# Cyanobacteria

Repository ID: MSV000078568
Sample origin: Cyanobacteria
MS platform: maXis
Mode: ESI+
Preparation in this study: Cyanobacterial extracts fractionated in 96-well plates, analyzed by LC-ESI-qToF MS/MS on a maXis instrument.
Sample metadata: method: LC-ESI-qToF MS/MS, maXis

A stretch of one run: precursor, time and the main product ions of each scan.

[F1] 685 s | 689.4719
[137.1189,12]
[195.0683,9]
[211.0562,20]
[225.0724,11]
[257.1010,8]
[259.1346,9]
[301.2129,14]
[316.2348,10]
[335.2500,10]
[351.2162,11]
[355.1885,10]
[407.2788,9]
[408.2774,14]
[421.3132,9]
[445.2588,11]
[507.3498,13]
[547.3911,19]
[587.4542,9]
[603.4470,9]
[621.4692,100]
[622.4720,57]
[623.4722,14]
[643.4510,15]
[644.4437,17]
[687.1154,10]
[687.4133,9]
[687.4991,12]
[687.5647,9]

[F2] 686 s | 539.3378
[124.0908,41]
[129.9843,34]
[143.0579,55]
[195.1010,86]
[197.0238,44]
[203.1045,42]
[226.9557,40]
[288.1842,45]
[340.2723,44]
[375.1954,37]
[399.1632,87]
[425.3696,37]
[458.9443,37]
[464.1098,40]
[469.3187,60]
[470.3668,52]
[471.3854,38]
[478.5277,37]
[505.4187,43]
[507.2855,36]
[507.3303,48]
[507.8098,35]
[522.6027,37]
[536.5711,77]
[536.6194,100]
[537.3945,51]
[537.4988,40]
[537.5770,44]

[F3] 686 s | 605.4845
[129.9832,9]
[158.9643,10]
[162.1000,10]
[177.1369,9]
[185.1342,16]
[192.1130,16]
[209.2028,11]
[232.1425,23]
[233.1158,100]
[235.1313,11]
[261.1754,10]
[284.3068,15]
[295.1867,9]
[343.2252,19]
[345.2577,9]
[353.2153,14]
[365.1519,11]
[469.9180,11]
[476.3336,11]
[495.3272,12]
[503.3676,9]
[548.4838,11]
[566.2132,12]
[571.4301,12]
[591.4404,10]
[602.4482,21]
[603.4478,55]
[603.5418,10]

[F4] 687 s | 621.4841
[138.0274,37]
[139.0325,32]
[198.0498,36]
[211.0588,76]
[212.0677,32]
[223.1314,39]
[235.1311,67]
[253.0999,40]
[291.1921,33]
[295.1505,31]
[313.2740,42]
[323.1791,28]
[335.2541,67]
[336.2583,34]
[337.1980,34]
[394.2645,73]
[407.2749,100]
[408.2868,31]
[426.2661,36]
[477.3558,41]
[478.3561,66]
[493.3792,43]
[519.3781,37]
[547.3925,42]
[548.3959,38]
[603.4583,97]
[619.4042,51]
[619.4411,44]

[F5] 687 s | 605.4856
[139.0361,19]
[167.0462,19]
[175.1464,26]
[192.1125,44]
[194.0891,26]
[194.1279,28]
[214.0856,20]
[221.1124,21]
[226.9542,21]
[232.1416,61]
[233.1145,100]
[305.2523,24]
[313.2180,19]
[344.2440,21]
[353.1883,26]
[365.2666,26]
[394.3018,23]
[463.3830,20]
[469.9209,23]
[493.3887,27]
[503.4000,19]
[505.3838,24]
[525.4188,21]
[560.3812,20]
[571.4263,19]
[585.4373,29]
[603.4152,36]
[603.4550,93]

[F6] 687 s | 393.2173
[147.0369,60]
[151.0932,62]
[158.9638,68]
[211.0026,62]
[223.1390,71]
[226.9711,62]
[235.1081,63]
[259.9973,53]
[263.0407,68]
[309.1052,53]
[321.2614,73]
[347.1923,66]
[351.1513,53]
[390.1906,68]
[390.2477,73]
[390.3438,54]
[391.1461,51]
[391.1831,72]
[391.2116,100]
[391.2618,65]

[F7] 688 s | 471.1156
[116.0552,23]
[117.0531,10]
[128.1421,11]
[150.0724,10]
[172.1150,24]
[173.1264,10]
[192.0680,10]
[200.9513,15]
[235.1352,10]
[239.9891,10]
[265.9631,15]
[268.0359,11]
[271.0637,10]
[277.1901,10]
[286.0440,16]
[302.2387,10]
[319.3844,11]
[329.1859,11]
[401.9884,11]
[405.0455,10]
[431.3250,11]
[468.3618,23]
[468.3904,15]
[468.4357,12]
[468.7873,20]
[469.2579,18]
[469.3278,100]
[469.3782,29]

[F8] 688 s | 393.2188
[100.8584,76]
[149.0294,90]
[149.1065,78]
[158.9676,100]
[226.9457,64]
[312.2043,79]
[365.2090,69]
[391.2044,64]
[391.2942,60]

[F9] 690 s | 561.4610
[130.1554,37]
[136.1191,34]
[137.0724,34]
[166.1370,44]
[222.1591,33]
[233.1505,37]
[235.1333,53]
[239.1424,47]
[249.0910,34]
[249.0997,55]
[251.0486,66]
[253.0636,34]
[270.0135,37]
[303.2635,37]
[316.2423,43]
[377.1938,98]
[425.9774,35]
[430.3491,45]
[489.9084,39]
[490.2783,35]
[493.3313,33]
[517.3337,52]
[517.4448,48]
[518.2733,40]
[518.3459,47]
[558.4268,100]
[559.4197,71]
[559.4711,48]

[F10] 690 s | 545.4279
[110.0413,9]
[141.9884,7]
[155.9662,7]
[158.9745,9]
[176.1217,9]
[189.0801,7]
[192.1134,11]
[193.1228,7]
[219.0820,11]
[228.1743,6]
[232.1421,9]
[233.1153,100]
[234.1182,21]
[235.1306,16]
[235.1846,7]
[273.1446,10]
[291.2251,6]
[335.2161,7]
[343.2266,12]
[345.2632,7]
[347.2586,13]
[377.0824,8]
[469.3212,8]
[481.2611,6]
[543.3077,13]
[543.4059,7]
[543.4783,9]
[543.7050,7]

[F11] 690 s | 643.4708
[163.0716,27]
[249.1431,46]
[263.1566,26]
[291.2319,28]
[295.1972,26]
[312.2899,44]
[313.2804,27]
[314.1761,30]
[317.2549,30]
[335.1739,45]
[371.1642,47]
[407.2708,51]
[443.3385,27]
[465.3169,48]
[468.3095,26]
[471.0975,38]
[489.9348,26]
[513.4069,28]
[517.3509,94]
[518.3449,31]
[625.4514,34]
[626.4650,32]
[627.4580,37]
[640.4229,91]
[640.9545,68]
[641.4509,100]
[641.5386,26]
[643.4648,76]

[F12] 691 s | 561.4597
[121.0999,51]
[130.1583,52]
[158.9598,51]
[189.1243,54]
[221.9254,67]
[222.1478,49]
[233.1541,46]
[250.1798,52]
[255.9555,61]
[293.2766,47]
[298.3130,48]
[360.1785,52]
[377.1847,55]
[380.9214,61]
[391.1229,49]
[430.8950,48]
[457.2578,53]
[481.2557,56]
[493.1204,53]
[493.4275,49]
[503.3291,46]
[515.2941,53]
[515.3483,54]
[547.3347,51]
[558.5860,70]
[559.3142,57]
[559.3959,75]
[559.4440,100]

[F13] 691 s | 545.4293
[116.0568,10]
[149.0559,11]
[167.0670,12]
[171.0608,13]
[175.1095,15]
[181.0832,12]
[182.1073,11]
[192.1125,38]
[232.1431,49]
[233.1136,100]
[233.1501,20]
[234.1139,16]
[235.1290,24]
[235.1602,11]
[247.1327,11]
[264.1443,28]
[321.3331,11]
[343.2228,54]
[344.2371,11]
[345.2344,12]
[349.3831,11]
[477.3935,15]
[478.4064,18]
[499.4014,14]
[500.4161,14]
[542.8391,11]
[543.3914,17]
[543.4265,18]

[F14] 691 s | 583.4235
[176.1380,3]
[221.1526,6]
[226.9529,4]
[235.1324,8]
[236.1344,6]
[236.1620,4]
[252.2104,4]
[254.2792,4]
[255.2716,4]
[263.1618,100]
[264.1649,13]
[265.1711,12]
[282.2884,3]
[291.1924,5]
[319.2316,10]
[320.2344,6]
[378.8662,3]
[379.9020,4]
[424.2596,4]
[471.3177,4]
[515.3725,3]
[522.4995,5]
[541.4337,5]
[549.8514,4]
[552.3406,3]
[580.6442,7]
[581.3650,6]
[581.6486,5]

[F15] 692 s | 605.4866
[139.0385,16]
[193.0843,15]
[314.2730,8]
[335.2157,9]
[336.2648,8]
[344.2392,8]
[348.1903,9]
[351.2487,19]
[408.2495,9]
[449.3582,12]
[463.3747,8]
[464.3784,14]
[465.3847,10]
[493.3819,14]
[494.3895,11]
[503.4084,11]
[504.4125,55]
[505.3835,17]
[505.4174,17]
[545.4168,100]
[546.4216,30]
[587.4644,86]
[588.4680,36]
[589.4733,21]
[602.4533,10]
[603.4012,10]
[603.4617,23]
[603.5391,13]

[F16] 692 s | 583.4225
[129.9903,5]
[224.1318,5]
[235.1304,44]
[254.2906,6]
[257.1662,4]
[263.1624,100]
[264.1639,17]
[265.1745,8]
[282.3039,6]
[283.3254,5]
[291.1932,7]
[311.9278,6]
[319.2231,13]
[320.2295,5]
[321.2440,7]
[348.2644,6]
[430.9279,4]
[447.9110,5]
[455.3537,5]
[492.5479,5]
[527.3079,5]
[541.4330,5]
[544.5087,4]
[547.4438,8]
[580.6351,8]
[581.3585,7]
[581.4191,5]
[581.6434,8]

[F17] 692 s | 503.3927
[125.0993,29]
[139.0478,100]
[155.1403,29]
[184.8934,28]
[195.0993,31]
[203.1049,31]
[204.1042,33]
[214.1236,29]
[226.9472,55]
[232.9793,40]
[253.8939,36]
[254.2776,48]
[260.2220,37]
[278.2218,28]
[311.1794,33]
[320.8873,31]
[322.2612,86]
[323.2632,29]
[399.3134,30]
[437.2385,36]
[457.3339,28]
[461.3762,28]
[485.3664,47]
[486.3737,31]
[487.2971,27]
[500.5251,56]
[501.3753,76]
[501.4997,36]

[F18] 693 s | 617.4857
[117.0641,19]
[179.1128,20]
[183.0777,20]
[193.0899,34]
[207.0967,45]
[212.0878,20]
[260.9735,22]
[263.1232,48]
[265.0840,19]
[309.2394,20]
[311.2087,20]
[313.2732,62]
[316.3065,24]
[320.2319,30]
[362.9460,20]
[401.9375,25]
[407.3118,21]
[408.2680,22]
[415.3085,36]
[490.3805,28]
[519.3658,100]
[520.3697,54]
[573.3567,23]
[614.4815,30]
[615.1415,23]
[615.3556,26]
[615.4547,51]
[615.5676,20]

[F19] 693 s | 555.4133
[97.0590,43]
[130.0652,34]
[206.1643,40]
[219.1099,35]
[226.9520,36]
[254.2768,41]
[263.1603,37]
[286.9434,32]
[291.1967,64]
[297.2487,35]
[309.1788,32]
[337.3546,37]
[386.9828,33]
[464.5524,32]
[477.4704,48]
[478.4838,32]
[521.4402,38]
[536.3183,38]
[551.6252,44]
[551.8215,36]
[552.3586,91]
[552.5987,33]
[553.3534,100]
[553.3858,53]
[553.4195,68]
[553.4598,60]
[553.6141,41]
[553.8188,32]

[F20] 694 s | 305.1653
[91.0556,53]
[121.1001,43]
[129.9929,58]
[172.1113,48]
[185.1269,39]
[199.1695,40]
[247.1373,50]
[286.7823,42]
[289.1725,39]
[303.1035,49]
[303.1346,100]
[303.2065,45]

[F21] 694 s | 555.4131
[99.0469,25]
[136.1196,23]
[201.0946,24]
[214.2668,22]
[216.0936,22]
[218.1368,26]
[219.1016,20]
[237.2367,33]
[265.9669,20]
[278.0699,20]
[282.3167,20]
[287.9796,28]
[291.2535,20]
[296.9407,20]
[299.1182,21]
[314.1844,28]
[354.8903,25]
[383.3020,22]
[464.5278,23]
[490.2495,20]
[508.5342,25]
[523.4604,20]
[536.4301,22]
[551.3602,36]
[552.6039,63]
[553.3977,100]
[553.4634,27]
[553.8711,24]

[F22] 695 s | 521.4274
[184.8882,3]
[199.1024,3]
[214.0778,3]
[214.1214,3]
[236.1443,4]
[263.1623,100]
[264.1676,21]
[305.2014,5]
[319.2242,14]
[320.2256,8]
[321.2336,7]
[437.2587,3]
[455.3106,5]
[456.3237,4]
[518.3438,6]
[518.8513,6]
[519.3428,3]
[519.3817,4]
[519.4624,3]
[521.4224,5]

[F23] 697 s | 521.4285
[235.1314,23]
[236.1317,4]
[263.1630,100]
[264.1651,22]
[319.2256,14]
[320.2267,5]
[321.2351,4]
[441.2973,4]
[518.3746,4]

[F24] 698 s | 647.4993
[138.0285,13]
[211.0587,9]
[212.0640,12]
[221.1087,8]
[226.9519,13]
[247.1279,9]
[394.2671,10]
[407.2789,19]
[421.2944,9]
[463.3428,11]
[477.3174,13]
[478.3633,11]
[507.3587,15]
[510.3495,14]
[518.3929,32]
[519.4009,19]
[547.3992,15]
[558.3882,8]
[559.3977,100]
[560.4000,20]
[561.3952,8]
[575.4170,8]
[587.4347,9]
[615.3950,11]
[629.4772,41]
[630.4807,20]
[631.4971,14]
[645.4750,15]

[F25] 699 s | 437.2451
[121.0892,57]
[149.0270,66]
[167.0390,100]
[183.2074,53]
[189.2286,51]
[231.1177,73]
[233.9176,53]
[242.2701,54]
[242.2918,48]
[243.2962,57]
[286.2773,52]
[286.3042,46]
[299.1974,48]
[300.9688,57]
[303.1990,56]
[328.3543,54]
[328.3795,48]
[357.1651,68]
[368.9805,48]
[373.2114,59]
[373.3037,62]
[378.2554,54]
[418.3559,61]
[434.2267,46]
[435.1642,52]
[435.2798,43]
[435.3203,61]
[435.3841,51]

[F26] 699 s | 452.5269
[127.1461,91]
[147.1146,62]
[158.9626,57]
[185.1134,57]
[186.2194,63]
[187.0384,98]
[189.0918,65]
[210.1198,62]
[225.1084,62]
[258.2655,68]
[260.9388,75]
[279.1724,100]
[367.1828,60]
[382.2356,86]
[385.1633,52]
[391.2810,60]
[394.2126,54]
[411.2733,54]
[413.1797,54]
[413.2680,83]
[415.3055,100]
[449.3655,40]
[450.2283,60]

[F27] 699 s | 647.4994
[138.0292,26]
[158.9656,23]
[209.1143,17]
[226.9489,19]
[232.1360,17]
[235.1261,16]
[247.1315,31]
[305.1585,20]
[313.2754,25]
[335.2578,22]
[394.2657,18]
[407.2775,29]
[447.9013,18]
[510.3564,16]
[517.3800,21]
[518.3889,64]
[519.3917,21]
[529.3923,20]
[547.3948,26]
[559.3975,100]
[560.4026,44]
[629.4739,41]
[630.4790,42]
[630.6155,16]
[631.4865,26]
[643.5533,18]
[645.4062,17]
[645.4974,42]

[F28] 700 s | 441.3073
[197.2057,30]
[224.0642,28]
[229.1101,25]
[258.2807,28]
[259.0679,30]
[265.9754,26]
[270.3277,26]
[271.3197,23]
[275.1163,32]
[297.1971,31]
[315.1414,23]
[317.0746,26]
[331.8376,26]
[341.6983,26]
[345.8369,28]
[371.1652,26]
[373.1681,36]
[380.3931,26]
[395.1380,34]
[399.2098,46]
[401.3073,24]
[402.8591,24]
[438.2348,57]
[438.5005,100]
[438.9559,28]
[439.2332,44]
[439.4145,28]
[439.5031,39]

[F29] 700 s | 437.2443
[123.1157,90]
[133.9876,80]
[172.1148,73]
[180.9920,71]
[242.2942,92]
[252.8835,78]
[256.1972,74]
[265.9624,69]
[271.8902,74]
[293.1707,74]
[315.1151,76]
[371.1915,71]
[406.7417,73]
[416.8869,80]
[434.2544,74]
[434.3664,94]
[434.4037,74]
[435.2524,80]
[435.3198,100]

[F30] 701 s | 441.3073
[101.0003,19]
[129.0553,33]
[157.0961,28]
[171.0134,20]
[186.1831,21]
[189.0170,19]
[228.9500,18]
[264.1836,18]
[298.9997,21]
[315.1462,35]
[328.0390,19]
[341.2196,23]
[360.8686,22]
[361.2958,21]
[370.2905,18]
[372.1610,29]
[373.1172,22]
[377.2442,25]
[381.7631,24]
[389.1647,19]
[395.7384,24]
[404.3970,22]
[434.9751,21]
[438.5087,100]
[439.0049,20]
[439.2395,35]
[439.3384,19]
[439.5047,29]
